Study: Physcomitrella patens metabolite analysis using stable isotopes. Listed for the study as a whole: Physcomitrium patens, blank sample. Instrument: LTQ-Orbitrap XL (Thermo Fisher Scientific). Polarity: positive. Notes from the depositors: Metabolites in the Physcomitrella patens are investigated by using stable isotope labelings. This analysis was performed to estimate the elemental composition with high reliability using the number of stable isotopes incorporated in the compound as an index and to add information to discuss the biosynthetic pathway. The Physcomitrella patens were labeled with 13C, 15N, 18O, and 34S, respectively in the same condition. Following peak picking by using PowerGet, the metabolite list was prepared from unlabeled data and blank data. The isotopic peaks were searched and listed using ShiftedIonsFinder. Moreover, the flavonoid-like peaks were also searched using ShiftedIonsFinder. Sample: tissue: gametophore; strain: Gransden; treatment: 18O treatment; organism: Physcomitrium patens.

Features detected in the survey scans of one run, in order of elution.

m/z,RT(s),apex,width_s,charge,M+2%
1185.401,382,6.4e5,14,-,-
178.017,382,6.0e5,13,1,13
652.230,382,4.8e5,7,-,-
1047.302,382,4.7e5,5,-,-
565.209,382,3.4e5,7,-,-
766.273,382,2.4e5,7,-,-
229.130,382,2.0e5,9,-,-
247.140,382,1.9e5,7,-,-
349.100,382,1.9e5,9,-,-
719.187,382,1.9e5,7,-,-
249.037,382,1.7e5,7,-,-
263.087,382,1.3e5,9,-,-
505.176,384,8.2e5,16,1,21
203.150,384,8.0e5,7,1,-
174.076,384,7.2e5,7,1,7
649.219,384,6.5e5,7,1,29
163.060,384,5.0e5,7,-,-
385.145,384,3.8e5,7,1,16
487.166,384,3.7e5,17,1,18
210.141,384,3.4e5,9,2,-
159.051,384,3.1e5,9,-,-
864.319,384,3.0e5,5,-,-
209.641,384,2.7e5,7,1,-
255.107,384,1.9e5,9,-,-
638.251,384,1.5e5,5,-,-
249.108,384,1.2e5,9,-,-
160.097,386,8.2e5,7,-,-
861.295,386,8.1e5,7,1,32
164.092,386,4.6e5,9,-,-
490.177,386,4.1e5,12,-,-
166.096,386,2.1e5,9,-,-
382.117,386,1.5e5,7,-,-
217.082,386,1.4e5,7,-,-
1005.337,386,1.2e5,8,-,-
339.115,387,8.1e5,10,1,7
476.198,387,6.0e5,7,-,-
960.352,387,6.0e5,7,-,-
503.208,387,3.0e5,8,-,-
184.072,387,2.1e5,7,-,-
277.116,387,2.0e5,8,-,-
446.187,387,1.2e5,10,-,-
403.156,389,4.5e5,10,1,14
124.039,389,4.1e5,8,-,-
321.104,389,4.0e5,10,1,-
116.045,389,3.9e5,14,-,-
1186.404,389,3.0e5,14,1,48
501.168,389,2.6e5,8,1,15
223.092,389,1.9e5,10,-,-
280.085,389,1.8e5,8,-,-
843.284,389,1.7e5,10,1,42
745.272,389,1.3e5,10,-,-
160.055,389,1.2e5,10,-,-
298.138,389,1.2e5,8,-,-
241.103,390,7.9e5,8,1,9
145.050,390,7.7e5,28,1,5
289.092,390,6.3e5,14,1,10
523.187,390,6.1e5,12,1,24
388.181,390,5.6e5,10,1,17
127.039,390,4.3e5,15,1,-
361.134,390,3.7e5,12,1,13
234.097,390,3.4e5,8,-,-
296.134,390,2.7e5,14,1,-
1106.379,390,2.2e5,8,2,-
361.147,390,1.8e5,10,-,-
307.102,390,1.7e5,14,-,-
259.081,390,1.6e5,15,-,-
418.156,390,1.5e5,12,-,-
483.157,390,1.3e5,12,-,-
1027.357,392,3.6e5,12,1,41
272.088,392,1.9e5,7,-,-
238.092,392,1.3e5,8,-,-
220.064,394,3.5e5,9,-,-
343.117,394,3.5e5,12,1,-
255.098,394,2.2e5,10,-,-
222.068,394,2.1e5,9,-,-
147.022,394,1.4e5,9,-,-
504.192,394,1.3e5,10,-,-
162.076,394,1.2e5,10,-,-
391.131,396,4.4e5,10,-,-
356.149,396,4.2e5,10,1,-
357.133,396,2.9e5,9,-,-
196.069,396,2.2e5,9,-,-
342.079,396,2.1e5,7,-,-
299.127,396,2.0e5,12,-,-
415.120,396,1.4e5,9,-,-
196.056,396,1.2e5,16,-,-
781.234,397,6.2e5,7,-,-
376.127,397,6.0e5,12,1,-
402.179,397,4.9e5,7,1,-
819.189,397,3.1e5,7,-,-
733.237,397,3.0e5,7,-,-
358.117,397,2.6e5,14,-,-
386.159,397,2.0e5,10,-,-
771.193,397,1.8e5,7,-,-
436.178,397,1.7e5,7,-,-
271.096,397,1.3e5,12,-,-
966.250,397,1.3e5,7,-,-
236.017,397,1.2e5,12,-,-
750.264,397,1.2e5,9,-,-
897.323,399,7.4e5,12,1,30
417.136,399,6.0e5,9,-,-
538.180,399,5.7e5,14,1,17
471.176,399,4.2e5,12,-,-
236.113,399,3.5e5,7,-,-
918.252,399,2.4e5,14,1,37
594.200,399,2.2e5,7,-,-
458.144,399,2.0e5,9,-,-
586.201,399,1.8e5,7,-,-
342.133,399,1.8e5,10,-,-
187.108,399,1.8e5,10,-,-
520.170,399,1.5e5,12,-,-
283.132,399,1.4e5,12,-,-
315.122,399,1.3e5,12,-,-
387.143,399,1.2e5,7,-,-
285.111,399,1.2e5,12,-,-
414.154,399,1.2e5,12,-,-
391.145,401,6.2e5,9,1,-
134.081,401,5.1e5,9,-,-
263.087,401,3.1e5,9,-,-
222.079,401,2.2e5,10,-,-
733.262,401,1.3e5,9,-,-
546.203,403,3.3e5,9,1,-
667.229,403,2.6e5,13,1,31
400.139,403,2.5e5,9,1,12
353.155,403,2.3e5,7,-,-
319.114,403,1.5e5,9,-,-
605.204,403,1.4e5,9,-,-
861.294,403,1.3e5,14,-,-
522.203,404,4.2e5,11,1,21
1044.383,404,3.9e5,13,1,55
864.319,404,2.5e5,11,1,39
543.132,404,2.4e5,11,1,20
847.293,404,2.4e5,9,-,-
587.230,404,2.3e5,9,1,-
507.181,404,1.6e5,11,-,-
506.180,404,1.3e5,11,-,-
362.154,406,5.6e5,14,-,-
361.153,406,5.3e5,16,-,-
723.196,406,5.2e5,17,1,28
134.027,406,4.6e5,7,-,-
178.107,406,3.2e5,11,-,-
329.084,406,2.5e5,7,-,-
1065.313,406,1.5e5,13,1,53
783.217,406,1.4e5,9,1,-
829.282,406,1.4e5,9,1,-
885.249,406,1.3e5,9,1,-
160.097,406,1.2e5,11,-,-
295.096,408,4.9e5,7,-,-
263.016,408,2.4e5,9,-,-
242.087,408,2.3e5,7,-,-
324.147,408,1.8e5,7,-,-
231.613,410,7.4e5,9,-,-
272.088,410,7.2e5,7,-,-
462.220,410,3.8e5,9,-,-
175.108,410,3.8e5,7,-,-
340.160,410,2.2e5,5,-,-
240.042,410,2.2e5,7,-,-
262.103,410,2.1e5,7,-,-
255.098,410,1.7e5,9,-,-
176.092,410,1.4e5,20,-,-
244.093,412,6.5e5,5,-,-
167.093,412,5.5e5,6,-,-
576.123,412,5.4e5,5,-,-
273.154,412,5.3e5,5,-,-
118.123,412,5.2e5,5,-,-
418.135,412,4.9e5,5,-,-
224.059,412,4.8e5,8,-,-
283.177,412,4.6e5,6,-,-
263.124,412,4.4e5,6,-,-
310.150,412,3.9e5,10,-,-
258.108,412,3.7e5,7,-,-
176.103,412,3.4e5,5,-,-
217.106,412,2.8e5,10,-,-
278.123,412,2.3e5,8,-,-
248.113,412,2.2e5,6,-,-
634.219,412,2.2e5,6,-,-
320.145,412,2.1e5,6,-,-
133.050,412,2.1e5,8,-,-
139.085,412,2.0e5,13,-,-
187.108,412,1.9e5,8,-,-
272.126,412,1.9e5,6,-,-
233.124,412,1.8e5,7,-,-
232.129,412,1.7e5,7,-,-
522.175,412,1.6e5,7,-,-
578.126,412,1.4e5,9,-,-
472.160,412,1.3e5,8,-,-
210.080,412,1.3e5,9,-,-
369.133,412,1.3e5,10,-,-
566.165,413,8.2e5,6,1,-
694.204,413,7.1e5,14,-,-
189.123,413,6.3e5,8,-,-
344.134,413,6.1e5,8,-,-
180.127,413,6.0e5,5,-,-
297.192,413,5.8e5,8,-,-
174.076,413,5.2e5,6,-,-
203.139,413,5.1e5,6,-,-
141.018,413,5.1e5,11,-,-
102.063,413,5.0e5,11,-,-
501.145,413,4.8e5,13,1,-
139.050,413,4.3e5,5,-,-
